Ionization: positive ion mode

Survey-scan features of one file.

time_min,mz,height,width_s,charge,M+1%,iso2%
4.63,114.966,7.9e0,3,-,-,-
4.64,669.174,4.6e1,4,-,-,-
4.64,110.021,1.4e1,4,-,-,-
4.65,137.063,2.1e1,2,-,-,-
4.67,625.182,1.7e1,8,-,-,-
4.67,115.962,7.8e0,5,-,-,-
4.68,159.971,1.0e1,3,-,-,-
4.68,595.170,4.7e1,3,1,37,-
4.68,130.967,3.9e1,2,-,-,-
4.68,112.016,1.8e1,6,-,-,-
4.71,577.161,3.2e1,8,-,-,-
4.71,735.898,8.1e0,5,-,-,-
4.72,465.129,1.7e1,3,-,-,-
4.72,185.986,1.2e1,6,-,-,-
4.73,110.018,1.7e1,12,-,-,-
4.74,158.005,2.2e1,10,-,-,-
4.74,595.178,4.8e1,6,-,-,-
4.74,112.970,8.2e0,6,-,-,-
4.75,655.190,3.2e1,3,-,-,-
4.75,102.009,6.9e0,3,-,-,-
4.76,111.981,1.9e1,5,-,-,-
4.78,130.970,4.1e1,7,-,-,-
4.78,597.154,8.1e0,3,-,-,-
4.79,143.960,1.0e1,6,-,-,-
4.79,303.890,6.1e0,4,-,-,-
4.79,130.008,7.1e0,7,-,-,-
4.80,451.236,6.1e0,4,-,-,-
4.81,577.158,3.5e1,7,-,-,-
4.82,114.969,1.2e1,7,-,-,-
4.83,624.296,3.2e1,6,-,-,-
4.84,854.144,4.8e1,4,-,-,-
4.85,813.183,2.9e1,4,-,-,-
4.85,805.659,1.9e1,4,-,-,-
4.85,209.155,1.4e1,3,-,-,-
4.85,165.057,8.1e0,4,-,-,-
4.85,798.164,2.6e1,4,-,-,-
4.85,678.075,2.2e1,5,-,-,-
4.85,1627.335,1.2e1,3,-,-,-
4.85,858.117,9.1e0,3,-,-,-
4.86,398.069,1.6e1,3,-,-,-
